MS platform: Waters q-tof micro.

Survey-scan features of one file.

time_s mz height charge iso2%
32 239.106 7.8e3 - -
33 132.077 8.0e3 - -
33 258.110 4.4e3 - -
33 118.087 9.0e3 - -
33 241.155 4.1e3 - -
33 280.092 2.6e3 1 -
33 140.068 2.1e3 - -
34 146.118 2.6e3 - -
34 122.072 9.1e3 - -
34 162.113 6.5e3 1 -
34 144.049 3.5e3 1 -
34 283.175 3.2e3 1 -
34 131.118 3.2e3 - -
34 187.097 2.5e3 - -
34 232.155 8.9e3 1 -
34 116.071 7.1e3 - -
34 371.226 2.4e3 1 -
34 305.158 1.9e3 - -
34 173.081 1.7e3 - -
34 265.112 1.7e3 - -
34 409.181 1.7e3 - -
34 415.254 1.6e3 - -
34 189.135 1.4e3 - -
34 177.114 1.3e3 - -
34 277.106 3.6e3 - -
34 321.131 3.4e3 - -
34 261.131 3.2e3 - -
34 239.149 3.0e3 - -
34 365.156 2.1e3 - -
34 156.043 2.0e3 - -
34 453.211 1.8e3 - -
34 160.133 1.4e3 - -
34 202.181 5.6e3 1 -
34 260.186 3.8e3 - -
34 133.086 3.2e3 - -
34 217.105 2.3e3 - -
34 170.082 1.9e3 - -
34 365.159 1.8e3 - -
34 85.029 1.8e3 - -
34 160.035 1.5e3 - -
34 195.123 1.4e3 - -
35 152.071 2.9e3 1 -
35 327.202 2.4e3 1 -
35 89.060 1.6e3 - -
35 298.096 1.4e3 - -
35 585.377 2.7e3 - -
36 226.179 1.5e3 - -
36 226.182 1.7e3 - -
37 239.146 1.4e3 - -
37 302.197 2.6e3 - -
37 485.358 6.2e3 1 -
37 243.183 3.6e3 2 -
37 120.081 3.4e3 1 -
38 186.222 2.7e3 - -
38 193.138 2.1e3 2 -
38 175.148 2.8e3 - -
38 172.152 1.7e3 - -
38 707.250 1.6e3 1 -
38 266.152 1.6e3 - -
39 250.178 5.4e3 - -
39 228.196 2.6e3 - -
39 193.159 1.7e3 - -
41 425.135 1.7e3 - -
41 471.306 3.6e3 1 -
41 460.271 1.8e3 - -
41 415.212 4.5e3 1 -
42 119.086 1.6e3 - -
42 504.351 1.5e3 - -
42 768.537 1.6e3 1 -
43 395.125 1.7e3 1 -
44 343.295 2.1e3 - -
44 381.250 1.7e3 1 -
45 240.232 4.1e3 1 -
45 365.277 1.4e3 - -
46 280.136 2.2e3 1 -
47 550.279 3.3e3 1 -
47 200.237 2.4e3 1 -
47 480.349 1.7e3 1 -
47 318.196 1.7e3 1 -
47 452.321 1.1e4 - -
47 317.196 6.6e3 1 4
47 505.221 5.6e3 1 7
48 435.294 6.6e3 1 -
48 457.275 1.5e3 - -
48 453.322 2.8e3 - -
50 526.864 3.3e3 - -
50 319.285 1.7e3 - -
50 214.254 3.9e3 1 -
50 274.274 2.0e3 - -
51 675.281 6.1e3 - -
51 424.364 2.2e3 - -
51 351.243 1.6e3 3 -
51 698.356 1.1e4 1 -
51 526.360 4.7e3 - -
51 697.336 3.8e3 - -
51 676.286 2.0e3 - -
52 711.354 6.7e3 1 10
52 654.305 4.1e3 1 4
52 230.249 4.0e3 - -
52 363.312 1.8e3 1 -
52 512.416 4.5e3 - -
52 468.389 3.7e3 - -
52 600.472 1.6e3 - -
52 556.442 2.3e3 - -
52 693.252 2.2e3 - -
52 372.310 3.2e3 - -
54 317.117 1.4e3 - -
54 371.327 1.6e3 - -
54 526.365 2.1e3 - -
55 398.327 1.1e4 1 -
55 301.142 6.2e3 - -
55 654.312 1.8e3 1 -
56 534.284 4.7e3 1 -
56 369.170 3.4e3 - -
56 448.342 2.8e3 - -
56 105.070 2.1e3 1 -
56 249.114 1.9e3 1 -
56 547.282 1.4e3 1 -
56 249.111 1.5e3 1 -
57 338.347 1.4e3 - -
57 228.269 4.9e3 1 -
58 333.337 1.4e3 - -
58 424.345 3.2e3 - -
59 332.333 4.2e3 - -
59 403.233 3.4e3 - -
59 494.324 2.8e3 - -
59 448.294 2.2e3 - -
59 129.019 2.3e3 - -
59 361.224 2.1e3 - -
59 441.189 1.1e4 1 13
59 425.214 1.1e4 1 -
59 329.160 4.6e3 1 -
59 273.097 2.3e3 - -
59 259.155 1.7e3 - -
59 185.081 2.6e3 - -
59 448.289 2.5e3 1 -
59 157.014 2.9e3 1 -
59 139.003 1.9e3 - -
59 213.076 1.7e3 - -
60 520.342 1.7e3 1 -
60 340.321 1.5e3 - -
60 520.336 1.4e3 1 -
62 185.118 2.7e3 - -
62 450.359 1.4e3 - -
63 288.292 2.0e3 - -
63 470.248 1.4e3 1 -
65 466.329 1.8e3 - -
65 258.280 1.7e3 - -
65 584.475 1.3e3 - -
66 496.421 1.9e3 1 -
66 540.448 2.5e3 - -
66 476.374 1.5e3 - -
67 732.546 1.7e3 1 -
67 284.332 1.1e4 1 -
68 688.520 2.6e3 - -
69 644.493 3.4e3 1 -
69 228.233 4.7e3 1 -
69 280.096 1.5e3 - -
70 600.468 4.1e3 1 9
70 399.359 1.4e3 - -
71 556.442 4.4e3 1 -
71 104.107 2.1e3 - -
72 512.416 6.0e3 1 -
72 495.388 1.4e3 - -
73 352.322 2.1e3 - -
73 434.339 3.4e3 - -
73 681.345 1.0e4 - -
73 468.390 4.1e3 - -
73 710.396 6.7e3 1 -
73 451.362 2.2e3 - -
73 977.437 1.4e3 2 -
74 428.374 4.0e3 1 -
74 256.301 3.1e3 - -
75 407.338 5.8e3 1 -
75 424.362 2.3e3 1 -
76 452.371 1.6e3 - -
77 424.367 1.7e3 - -
77 363.311 6.1e3 1 -
77 702.535 1.5e3 1 -
77 396.252 1.6e3 - -
78 480.343 9.3e3 1 -
78 658.510 2.1e3 1 -
79 319.284 2.9e3 1 -
79 614.484 2.2e3 - -
79 506.362 1.6e3 - -
81 482.360 9.8e3 1 4
82 570.459 2.5e3 - -
82 338.341 1.7e3 - -
82 438.296 1.5e3 - -
82 330.337 7.0e3 1 -
82 506.357 1.6e3 1 -
82 526.425 2.5e3 1 -
82 659.268 2.1e3 1 -
83 526.432 2.5e3 - -
83 508.376 2.2e3 - -
83 506.363 2.0e3 - -
83 666.362 1.5e3 1 -
83 621.308 4.6e3 1 8
83 603.377 5.0e3 - -
85 582.394 5.3e3 2 -
